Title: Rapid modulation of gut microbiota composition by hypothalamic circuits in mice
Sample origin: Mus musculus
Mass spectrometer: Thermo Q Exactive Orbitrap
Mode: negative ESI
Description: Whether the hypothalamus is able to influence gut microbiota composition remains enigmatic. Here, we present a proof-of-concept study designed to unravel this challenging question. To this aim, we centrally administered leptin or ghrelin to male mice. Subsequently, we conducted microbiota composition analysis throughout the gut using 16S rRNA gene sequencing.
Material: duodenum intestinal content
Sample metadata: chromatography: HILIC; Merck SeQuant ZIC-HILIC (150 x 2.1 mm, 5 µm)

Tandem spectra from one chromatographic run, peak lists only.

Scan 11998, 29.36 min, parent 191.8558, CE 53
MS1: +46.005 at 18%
peak_mz: 61.9884,72.8982,91.9925,92.9991,145.8640,163.8747
int: 100,11,11,12,25,32

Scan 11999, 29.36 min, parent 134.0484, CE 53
peak_mz: 91.9910,92.0260,106.0668,107.0377,134.0486
int: 36,31,23,40,100

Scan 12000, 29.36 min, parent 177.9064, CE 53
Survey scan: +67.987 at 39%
peak_mz: 59.9506,60.0558,61.9883,85.0517,91.9919,130.0680
int: 10,11,100,13,24,13

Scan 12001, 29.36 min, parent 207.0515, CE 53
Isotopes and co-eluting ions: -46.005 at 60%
peak_mz: 61.9883,91.9880,91.9928,204.0605
int: 100,13,29,16

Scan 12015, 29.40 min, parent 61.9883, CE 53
peak_mz: 61.9884
int: 100

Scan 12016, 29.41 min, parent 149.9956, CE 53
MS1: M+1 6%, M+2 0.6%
peak_mz: 53.5175,54.5530,55.4342,56.8214,63.2563,83.7846,93.0353,106.0061,149.9959
int: 18,18,19,19,21,20,27,66,100

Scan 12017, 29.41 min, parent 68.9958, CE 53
peak_mz: 50.1037,58.9699,59.8362,60.1639,62.9964
int: 84,97,93,86,100

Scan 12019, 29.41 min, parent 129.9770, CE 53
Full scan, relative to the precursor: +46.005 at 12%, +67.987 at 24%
peak_mz: 54.9722,61.9883,65.7484,91.9922,104.4050,114.2195
int: 6,100,8,8,6,7

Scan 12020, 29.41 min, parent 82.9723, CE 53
peak_mz: 56.1790,56.5329,69.8949
int: 97,81,100

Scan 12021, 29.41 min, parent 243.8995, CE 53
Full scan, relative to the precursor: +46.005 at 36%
peak_mz: 59.8873,61.9883,91.9916,166.0413
int: 8,100,17,10

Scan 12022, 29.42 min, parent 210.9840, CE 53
peak_mz: 52.7271,65.6370,67.5467,68.9960,72.3079,132.2076,198.9188
int: 75,76,82,100,74,93,80

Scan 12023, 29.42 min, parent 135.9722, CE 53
peak_mz: 61.9884,65.0148,71.0682,86.1166,91.9897,127.9026,135.9730
int: 100,7,8,7,9,8,20

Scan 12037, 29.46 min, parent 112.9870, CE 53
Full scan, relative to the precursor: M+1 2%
peak_mz: 68.9958,112.9871
int: 100,4

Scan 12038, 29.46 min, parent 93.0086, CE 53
peak_mz: 64.0067,65.0145,93.0102
int: 36,45,100

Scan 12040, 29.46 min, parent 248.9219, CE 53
peak_mz: 61.9885,84.9396,99.9268,125.9535,133.0821,151.1448,178.0803,191.0636,195.1678
int: 36,18,100,18,20,21,22,20,20

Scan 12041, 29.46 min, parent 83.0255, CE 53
peak_mz: 52.8080,83.0257
int: 12,100

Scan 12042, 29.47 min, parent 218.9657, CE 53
peak_mz: 61.9884,68.9959,88.0448,91.9902,112.9874,154.9495
int: 87,100,27,35,30,45

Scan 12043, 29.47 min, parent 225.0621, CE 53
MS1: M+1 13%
peak_mz: 51.8682,55.4200,77.5461,121.8050,152.4617,172.9140
int: 77,85,97,98,100,94

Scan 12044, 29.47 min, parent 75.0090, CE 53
peak_mz: 70.5449,72.5810,75.0091
int: 21,19,100

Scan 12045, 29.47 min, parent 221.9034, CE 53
peak_mz: 91.9902,99.9267,118.9013,154.1230,206.1275
int: 100,92,93,80,73

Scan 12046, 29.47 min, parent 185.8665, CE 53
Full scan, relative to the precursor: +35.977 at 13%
peak_mz: 61.9883,79.9629,139.0992,139.8738
int: 100,26,29,35

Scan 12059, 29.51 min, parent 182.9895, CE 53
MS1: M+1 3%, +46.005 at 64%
peak_mz: 68.9959,112.9872
int: 100,26

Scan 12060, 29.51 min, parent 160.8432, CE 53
peak_mz: 64.5942,91.9914,139.8955,160.8431
int: 5,5,6,100

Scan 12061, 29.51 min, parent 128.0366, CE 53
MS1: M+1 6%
peak_mz: 51.9005,52.1322,58.5916,59.7641,63.2738,66.8167,73.6646,74.0515,86.6543,115.3258,128.0367
int: 11,12,12,14,12,14,12,16,13,14,100

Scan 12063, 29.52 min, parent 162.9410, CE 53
peak_mz: 61.9884,65.5096,73.7560,77.1986,91.9897,108.8341
int: 100,3,3,4,4,3

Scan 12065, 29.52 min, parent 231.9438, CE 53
peak_mz: 50.9044,59.9700,61.9884,91.9907,99.9269,215.8713
int: 3,3,100,5,10,3

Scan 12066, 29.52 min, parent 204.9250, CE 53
peak_mz: 51.4159,61.9883,76.8254,91.9933,101.8460,142.4291,147.0608
int: 5,100,5,8,5,6,6

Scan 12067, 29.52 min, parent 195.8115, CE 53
peak_mz: 53.8133,60.7646,61.5737,61.9883,68.8589,83.4548,91.3694,158.7496,160.8436
int: 28,21,25,47,22,27,24,30,100

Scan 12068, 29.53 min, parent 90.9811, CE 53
peak_mz: 54.8817,55.4990,58.8335,60.0282,62.6250,79.5588,82.7205
int: 85,88,95,96,97,90,100

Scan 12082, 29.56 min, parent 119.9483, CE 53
peak_mz: 61.9883,119.9489
int: 100,2
